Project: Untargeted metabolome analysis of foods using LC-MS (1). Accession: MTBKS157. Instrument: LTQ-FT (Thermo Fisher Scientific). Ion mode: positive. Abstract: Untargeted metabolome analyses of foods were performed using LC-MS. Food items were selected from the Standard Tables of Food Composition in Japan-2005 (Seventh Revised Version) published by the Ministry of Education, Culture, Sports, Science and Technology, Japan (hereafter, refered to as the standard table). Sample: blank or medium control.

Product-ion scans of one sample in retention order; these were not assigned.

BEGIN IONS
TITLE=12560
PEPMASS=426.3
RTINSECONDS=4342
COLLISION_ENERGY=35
142.8 48
145.8 54
211.3 44
226.0 203
230.2 190
248.0 89
253.4 103
255.7 107
265.7 44
281.3 70
296.5 97
297.4 155
302.1 85
373.3 87
380.1 115
391.1 221
393.9 113
398.5 100
408.5 999
409.2 49
416.5 152
END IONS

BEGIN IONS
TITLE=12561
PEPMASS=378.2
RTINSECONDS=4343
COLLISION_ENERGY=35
121.2 101
123.2 209
141.1 252
155.0 203
157.1 184
161.1 164
195.1 119
201.1 384
216.8 172
241.8 101
260.8 186
290.1 239
298.4 279
301.0 182
318.8 254
326.5 136
328.7 186
337.1 999
342.7 761
347.3 642
360.2 973
361.3 530
END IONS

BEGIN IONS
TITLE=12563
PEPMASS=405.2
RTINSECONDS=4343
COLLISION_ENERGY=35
249.3 30
317.4 39
331.2 59
338.3 115
356.2 212
387.0 127
388.0 999
END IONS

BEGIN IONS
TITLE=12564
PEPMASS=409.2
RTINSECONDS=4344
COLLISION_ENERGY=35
163.3 999
217.2 115
221.2 129
273.4 377
292.1 786
295.3 144
325.8 800
349.5 465
367.1 209
389.2 428
390.4 544
391.2 487
END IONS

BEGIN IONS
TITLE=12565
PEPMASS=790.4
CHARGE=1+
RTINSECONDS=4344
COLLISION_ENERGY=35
483.6 389
504.4 265
604.6 215
729.4 999
752.2 551
END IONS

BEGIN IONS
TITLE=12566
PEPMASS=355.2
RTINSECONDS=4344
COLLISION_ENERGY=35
175.2 33
223.2 48
269.1 85
282.6 33
295.3 46
314.0 432
331.6 40
337.3 999
338.5 43
END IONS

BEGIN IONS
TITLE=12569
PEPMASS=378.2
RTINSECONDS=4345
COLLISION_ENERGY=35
164.8 230
169.1 191
177.1 377
179.1 261
216.6 73
229.1 339
244.1 150
250.0 86
252.9 140
265.5 158
289.4 228
291.2 83
292.0 94
293.3 164
306.3 234
311.1 551
322.1 159
335.3 108
342.8 246
360.3 999
361.4 116
368.6 173
END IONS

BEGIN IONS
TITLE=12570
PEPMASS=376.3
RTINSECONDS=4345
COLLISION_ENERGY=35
127.3 55
251.3 114
296.4 82
312.1 143
341.3 999
352.2 150
358.3 400
359.0 591
END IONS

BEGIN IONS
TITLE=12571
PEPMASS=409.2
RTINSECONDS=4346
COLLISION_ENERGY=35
184.2 95
225.1 139
300.1 213
342.3 390
354.8 144
356.0 414
359.4 317
363.3 526
368.4 194
373.4 178
390.4 539
391.4 999
END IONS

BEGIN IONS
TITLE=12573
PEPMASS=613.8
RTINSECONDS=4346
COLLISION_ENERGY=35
431.1 846
436.5 337
453.4 393
468.4 999
540.5 364
569.1 337
576.4 591
577.9 870
581.7 939
595.7 451
END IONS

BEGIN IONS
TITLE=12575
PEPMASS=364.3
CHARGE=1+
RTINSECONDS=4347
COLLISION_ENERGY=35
150.3 96
211.3 103
252.7 999
262.0 216
295.4 131
304.2 284
328.7 510
346.5 527
END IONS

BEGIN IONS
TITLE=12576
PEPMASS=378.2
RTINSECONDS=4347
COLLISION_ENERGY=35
111.1 107
122.8 98
143.2 87
149.1 48
206.6 55
249.5 182
270.6 224
278.1 246
283.2 92
291.6 183
293.3 38
309.4 58
327.2 186
329.6 63
337.2 39
342.5 409
343.3 183
348.3 43
354.9 145
360.3 999
361.3 638
END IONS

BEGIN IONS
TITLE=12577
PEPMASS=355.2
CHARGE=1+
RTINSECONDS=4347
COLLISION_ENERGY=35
196.9 59
243.2 32
253.4 53
297.9 31
313.8 256
317.3 34
331.6 63
336.7 104
337.4 999
END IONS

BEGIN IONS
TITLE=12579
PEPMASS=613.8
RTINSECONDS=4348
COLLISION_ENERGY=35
414.9 418
479.4 483
493.3 999
494.6 450
567.7 418
577.2 450
END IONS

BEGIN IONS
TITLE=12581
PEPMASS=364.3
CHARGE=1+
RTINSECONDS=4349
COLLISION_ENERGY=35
135.1 176
162.9 245
169.2 135
207.1 232
216.9 218
249.1 726
277.2 579
278.8 162
294.2 245
315.1 620
322.8 349
333.5 362
341.2 69
346.1 999
347.1 534
END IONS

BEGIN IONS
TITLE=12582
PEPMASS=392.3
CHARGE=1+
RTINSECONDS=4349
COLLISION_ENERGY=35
131.0 116
144.4 525
149.0 999
150.1 264
169.0 121
171.1 205
179.2 166
197.0 532
217.2 133
238.0 158
255.1 186
261.6 108
278.6 143
280.1 905
287.2 161
320.4 143
340.5 193
341.2 324
343.1 263
346.9 204
373.8 160
375.3 249
END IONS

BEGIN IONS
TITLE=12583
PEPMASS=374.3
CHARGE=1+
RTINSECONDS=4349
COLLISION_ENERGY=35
143.0 117
170.1 182
221.0 203
295.2 53
311.1 135
316.1 59
327.4 171
340.1 63
341.1 648
345.1 93
359.0 999
END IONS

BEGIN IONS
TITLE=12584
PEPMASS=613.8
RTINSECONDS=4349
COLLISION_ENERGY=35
327.0 400
370.2 436
413.6 999
427.3 468
542.2 530
572.2 376
596.3 542
END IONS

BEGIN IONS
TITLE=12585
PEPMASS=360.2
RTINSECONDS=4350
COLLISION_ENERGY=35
121.2 134
135.2 136
146.9 397
173.0 242
177.0 297
179.1 262
191.0 113
207.0 455
223.2 499
252.2 440
253.2 559
263.2 193
265.0 999
287.7 170
289.0 170
306.9 170
324.7 481
328.7 278
342.4 236
343.2 836
350.7 564
351.4 357
END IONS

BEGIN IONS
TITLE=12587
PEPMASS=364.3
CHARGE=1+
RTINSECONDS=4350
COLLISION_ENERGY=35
111.0 61
118.6 107
122.9 143
133.1 56
135.3 52
141.1 126
148.9 144
178.9 114
180.9 124
196.9 81
225.0 54
235.3 49
237.1 169
259.3 72
277.1 128
315.1 132
323.1 161
324.0 64
329.0 413
334.2 87
345.5 57
346.2 999
END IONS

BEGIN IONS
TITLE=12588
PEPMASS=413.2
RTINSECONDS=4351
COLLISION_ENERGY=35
209.3 199
227.2 217
241.4 73
254.4 100
255.3 244
265.1 123
269.0 115
271.0 239
280.5 82
289.8 97
291.2 183
299.2 117
301.2 91
311.3 222
313.2 221
319.8 119
325.2 326
350.9 86
353.1 83
395.3 999
395.9 239
399.0 72
END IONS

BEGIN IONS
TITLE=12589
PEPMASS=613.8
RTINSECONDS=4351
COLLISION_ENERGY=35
256.5 189
413.4 999
500.3 253
554.0 158
596.3 350
END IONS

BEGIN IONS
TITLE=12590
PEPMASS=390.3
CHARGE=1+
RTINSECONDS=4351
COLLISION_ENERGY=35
184.9 37
188.9 98
221.0 53
223.0 52
243.2 198
249.0 51
275.0 40
311.5 89
323.4 44
326.3 43
333.3 127
337.2 129
341.4 839
354.7 189
355.5 115
371.3 59
372.9 999
END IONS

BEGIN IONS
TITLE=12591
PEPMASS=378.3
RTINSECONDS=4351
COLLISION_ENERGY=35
111.2 207
132.8 117
144.7 82
148.6 97
151.0 233
153.2 373
163.1 125
164.9 114
171.3 91
183.3 260
199.0 190
207.2 79
267.4 86
288.1 109
291.3 89
293.5 180
342.1 317
343.0 184
350.4 193
360.2 791
361.1 999
366.5 204
END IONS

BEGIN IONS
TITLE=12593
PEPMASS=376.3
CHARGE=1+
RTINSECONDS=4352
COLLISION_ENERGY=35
201.2 147
206.8 314
244.0 190
255.4 187
256.9 467
267.4 293
273.0 173
309.0 356
327.2 598
331.2 470
331.9 196
341.2 821
358.4 999
359.1 142
360.9 121
END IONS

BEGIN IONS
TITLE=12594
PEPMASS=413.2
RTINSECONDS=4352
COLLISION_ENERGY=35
124.7 175
189.0 89
199.2 339
234.0 210
235.3 431
236.7 72
249.2 99
264.9 488
279.3 89
283.2 289
285.3 232
291.2 265
297.2 264
301.5 72
311.2 288
325.2 264
341.3 188
377.1 89
395.3 999
END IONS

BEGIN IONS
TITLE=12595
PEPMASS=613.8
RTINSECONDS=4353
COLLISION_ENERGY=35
267.1 301
290.1 155
293.1 205
295.5 423
303.0 160
325.5 323
342.4 292
367.0 216
412.9 247
446.9 136
469.4 247
483.5 478
486.1 155
525.2 140
540.3 358
550.6 391
553.5 409
569.6 502
571.1 999
577.3 448
595.2 607
596.2 563
END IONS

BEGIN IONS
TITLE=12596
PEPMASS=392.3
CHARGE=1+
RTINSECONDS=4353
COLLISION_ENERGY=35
133.4 137
148.9 336
150.0 76
154.8 69
165.9 107
166.8 389
167.9 71
236.2 76
239.1 71
261.6 242
276.2 248
279.8 739
293.2 189
303.3 77
304.4 140
325.6 77
343.0 999
356.0 143
373.8 405
374.4 989
375.6 78
383.8 110
END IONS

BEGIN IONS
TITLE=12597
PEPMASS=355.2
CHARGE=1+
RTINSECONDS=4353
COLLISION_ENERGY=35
157.0 33
241.2 32
245.1 63
315.8 38
326.1 37
339.3 999
343.0 105
END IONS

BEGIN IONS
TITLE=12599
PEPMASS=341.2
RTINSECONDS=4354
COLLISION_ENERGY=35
246.9 53
323.3 999
END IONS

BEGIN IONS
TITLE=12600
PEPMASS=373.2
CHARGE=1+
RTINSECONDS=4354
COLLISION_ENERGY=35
133.1 49
195.1 80
209.3 53
223.1 118
225.3 93
234.9 112
240.0 96
259.3 94
265.3 164
272.8 120
279.3 280
281.4 359
282.1 104
292.0 47
295.2 135
297.1 122
311.2 94
329.6 152
337.3 124
345.0 49
355.2 999
355.8 228
END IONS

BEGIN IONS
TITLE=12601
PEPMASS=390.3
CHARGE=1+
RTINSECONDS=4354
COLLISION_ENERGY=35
172.4 69
175.7 103
207.0 72
226.9 88
241.4 93
303.4 73
341.3 999
354.8 74
355.4 90
359.4 58
372.1 34
373.1 118
376.0 62
END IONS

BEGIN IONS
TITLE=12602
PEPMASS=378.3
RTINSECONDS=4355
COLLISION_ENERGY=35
136.9 72
143.7 140
155.0 70
165.1 229
168.8 102
178.0 44
207.1 111
213.1 50
259.1 148
292.3 70
311.1 55
333.2 153
343.0 357
360.3 999
361.2 105
END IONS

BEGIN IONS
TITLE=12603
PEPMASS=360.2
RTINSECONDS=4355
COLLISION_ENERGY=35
113.1 154
145.0 140
146.9 148
169.1 136
181.2 439
199.3 106
213.0 139
217.1 129
223.0 119
227.0 190
233.3 276
235.2 293
246.3 203
251.2 126
252.3 275
265.3 434
266.4 89
270.8 217
289.0 101
324.7 93
342.3 999
343.0 638
END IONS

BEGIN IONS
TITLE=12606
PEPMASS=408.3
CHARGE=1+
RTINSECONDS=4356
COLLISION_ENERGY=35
138.2 999
167.1 212
312.8 559
358.0 233
366.9 261
390.1 982
END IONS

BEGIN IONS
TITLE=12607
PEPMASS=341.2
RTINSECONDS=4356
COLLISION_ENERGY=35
161.0 45
191.5 39
213.1 43
231.0 32
235.1 32
267.3 34
294.3 46
305.3 56
311.9 72
323.2 999
END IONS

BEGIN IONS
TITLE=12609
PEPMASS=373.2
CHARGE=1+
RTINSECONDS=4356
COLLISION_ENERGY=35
117.1 34
143.2 63
173.1 53
175.0 146
214.8 33
221.3 34
243.1 42
254.0 33
265.0 53
279.3 34
281.4 52
287.0 42
298.8 53
304.3 42
308.8 47
337.1 58
355.2 999
365.9 34
END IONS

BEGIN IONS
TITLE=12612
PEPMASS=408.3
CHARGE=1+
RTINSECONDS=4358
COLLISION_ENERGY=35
125.9 202
141.1 157
156.6 127
235.2 335
241.3 144
255.1 203
255.8 107
265.1 124
269.3 278
275.4 180
287.2 169
299.6 209
338.3 162
341.0 362
354.9 160
355.5 168
358.5 488
364.5 136
366.2 293
372.6 373
390.5 999
399.2 437
END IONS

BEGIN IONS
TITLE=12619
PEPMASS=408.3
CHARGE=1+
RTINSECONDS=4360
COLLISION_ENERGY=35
186.0 92
229.2 67
232.8 154
265.1 107
306.5 79
321.4 188
341.3 367
355.2 324
362.1 131
364.1 339
372.5 164
377.2 110
390.6 999
391.4 168
393.5 431
END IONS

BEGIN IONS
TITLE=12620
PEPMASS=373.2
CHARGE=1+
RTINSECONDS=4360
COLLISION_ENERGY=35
112.3 189
131.0 94
135.0 32
153.0 70
169.2 32
173.0 36
187.4 32
188.8 155
213.0 131
243.0 53
261.0 62
275.1 139
279.0 209
281.0 60
292.0 91
337.7 89
355.3 999
356.2 244
END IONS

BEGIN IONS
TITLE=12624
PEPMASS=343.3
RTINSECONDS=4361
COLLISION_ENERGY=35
165.1 30
275.0 45
307.3 81
324.7 168
325.3 999
END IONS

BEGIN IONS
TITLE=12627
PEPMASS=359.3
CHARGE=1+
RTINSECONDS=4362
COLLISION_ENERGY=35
132.8 101
136.8 41
167.1 32
169.5 58
191.1 82
200.9 55
211.0 52
217.4 47
228.3 45
247.2 79
251.1 174
257.3 87
266.2 120
267.2 81
278.9 53
281.0 75
297.6 61
310.0 261
323.5 93
332.4 47
341.2 999
341.9 51
END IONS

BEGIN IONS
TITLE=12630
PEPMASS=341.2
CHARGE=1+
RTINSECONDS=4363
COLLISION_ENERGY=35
121.0 38
301.8 74
307.4 81
325.3 999
END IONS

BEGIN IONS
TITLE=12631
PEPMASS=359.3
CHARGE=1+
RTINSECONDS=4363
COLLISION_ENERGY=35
217.0 62
232.9 102
251.2 240
265.4 51
275.0 42
296.2 38
313.1 53
341.2 999
341.9 53
345.5 51
END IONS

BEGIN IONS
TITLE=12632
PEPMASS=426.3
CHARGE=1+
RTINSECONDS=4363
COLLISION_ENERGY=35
136.2 180
177.1 93
186.3 102
187.2 287
211.0 71
218.8 233
238.1 116
267.1 101
281.3 71
297.4 386
337.2 94
361.8 96
377.3 72
379.6 199
381.6 123
385.6 225
407.9 999
409.2 488
END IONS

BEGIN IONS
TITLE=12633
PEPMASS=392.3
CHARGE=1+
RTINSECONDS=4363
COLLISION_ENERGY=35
144.9 486
147.3 113
149.0 999
167.1 172
209.2 251
211.1 86
249.1 127
261.4 285
262.0 170
262.9 134
267.5 124
276.1 348
279.3 89
280.2 889
282.0 104
324.7 116
340.6 233
355.8 198
357.0 185
361.3 229
374.0 441
376.6 143
END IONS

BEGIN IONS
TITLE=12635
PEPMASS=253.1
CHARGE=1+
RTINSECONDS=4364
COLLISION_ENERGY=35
85.9 38
103.0 73
118.9 12
151.0 335
152.0 121
153.1 18
155.1 16
183.3 34
184.7 18
189.1 36
196.2 34
211.3 15
213.1 17
224.5 29
225.1 79
226.3 16
236.3 25
236.9 35
238.1 52
239.2 48
253.1 999
END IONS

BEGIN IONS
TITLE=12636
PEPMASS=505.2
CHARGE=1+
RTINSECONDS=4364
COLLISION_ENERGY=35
253.3 999
255.8 134
257.3 444
277.0 282
413.0 151
445.3 183
446.7 336
473.3 750
487.3 490
END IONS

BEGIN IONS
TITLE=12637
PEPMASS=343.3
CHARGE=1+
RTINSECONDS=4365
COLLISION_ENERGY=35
302.0 41
307.3 39
325.3 999
END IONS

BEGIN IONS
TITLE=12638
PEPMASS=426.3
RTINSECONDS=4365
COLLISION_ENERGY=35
158.9 176
226.2 449
262.3 153
267.1 105
310.2 110
336.0 65
339.1 133
341.3 80
345.5 108
372.7 205
380.3 514
384.8 59
386.6 220
407.7 558
408.5 999
409.4 539
END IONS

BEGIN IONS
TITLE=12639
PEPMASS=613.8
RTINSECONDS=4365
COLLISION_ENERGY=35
251.2 650
267.2 315
356.4 478
367.3 184
395.3 202
481.1 485
513.6 528
539.3 449
567.5 103
577.3 362
591.3 999
595.0 185
598.4 654
END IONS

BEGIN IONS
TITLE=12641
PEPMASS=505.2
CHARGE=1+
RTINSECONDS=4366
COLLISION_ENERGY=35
210.5 50
215.1 104
231.0 34
253.1 999
291.5 51
343.3 122
346.3 74
375.2 156
417.1 41
422.2 31
448.3 51
459.3 78
463.5 35
469.3 41
486.7 332
END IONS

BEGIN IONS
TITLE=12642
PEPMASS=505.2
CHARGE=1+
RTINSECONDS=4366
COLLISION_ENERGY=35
179.2 142
234.0 73
253.2 999
254.3 142
388.4 111
392.4 391
403.5 187
456.1 102
459.5 499
465.1 92
487.7 565
488.4 55
END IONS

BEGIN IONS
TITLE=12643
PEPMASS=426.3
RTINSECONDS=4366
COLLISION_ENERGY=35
147.0 150
180.7 91
243.2 159
256.1 340
286.5 102
289.9 68
296.3 383
317.4 105
332.3 321
334.9 270
339.4 150
343.1 144
354.0 91
366.0 136
391.4 74
398.2 140
407.3 91
408.2 617
409.2 999
END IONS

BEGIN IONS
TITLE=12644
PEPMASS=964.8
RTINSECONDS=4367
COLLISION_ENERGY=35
624.5 50
748.3 111
814.2 999
922.5 470
929.5 512
942.1 739
END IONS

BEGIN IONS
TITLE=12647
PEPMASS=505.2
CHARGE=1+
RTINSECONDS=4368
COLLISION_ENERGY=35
253.1 999
305.4 40
377.3 55
409.0 33
464.1 40
469.5 36
484.1 68
487.4 147
END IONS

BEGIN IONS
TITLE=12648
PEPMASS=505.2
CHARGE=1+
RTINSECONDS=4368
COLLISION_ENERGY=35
240.0 167
253.3 999
254.1 469
359.6 63
392.1 84
447.7 76
461.5 91
469.4 275
473.3 127
END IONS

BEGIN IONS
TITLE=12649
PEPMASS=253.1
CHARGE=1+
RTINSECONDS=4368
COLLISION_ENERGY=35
97.0 107
106.9 132
129.5 197
130.1 176
148.1 77
151.2 860
152.0 999
153.0 273
155.0 94
156.8 82
168.1 162
184.9 146
197.4 64
208.3 106
219.2 327
225.2 185
226.2 282
227.2 118
236.3 174
237.2 605
239.1 415
240.2 199
END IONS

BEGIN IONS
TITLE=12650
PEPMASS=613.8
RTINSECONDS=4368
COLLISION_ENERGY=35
239.3 124
329.2 199
347.4 101
352.1 73
379.5 158
385.1 53
393.2 178
413.5 242
467.6 161
471.3 156
523.2 246
542.2 100
546.2 206
553.1 60
567.4 226
577.4 224
583.9 110
595.6 509
604.6 999
END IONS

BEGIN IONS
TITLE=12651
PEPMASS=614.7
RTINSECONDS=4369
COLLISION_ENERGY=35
345.4 485
367.5 557
543.5 920
569.9 999
575.1 521
END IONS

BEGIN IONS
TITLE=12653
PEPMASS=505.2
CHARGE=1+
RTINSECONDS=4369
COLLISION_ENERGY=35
195.2 143
253.2 660
254.0 999
465.5 315
488.3 166
END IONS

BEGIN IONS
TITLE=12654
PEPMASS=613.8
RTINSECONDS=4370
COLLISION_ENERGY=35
334.0 110
353.2 359
533.5 153
592.6 999
595.6 258
END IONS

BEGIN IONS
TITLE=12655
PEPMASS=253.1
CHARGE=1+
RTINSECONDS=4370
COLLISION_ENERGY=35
121.8 57
130.1 110
134.9 53
141.1 41
151.1 999
152.0 939
153.0 240
156.2 45
170.9 47
183.2 61
184.0 50
185.3 81
209.2 48
211.0 48
219.3 47
226.2 112
227.2 59
237.2 458
238.3 58
239.1 140
240.1 103
251.0 43
END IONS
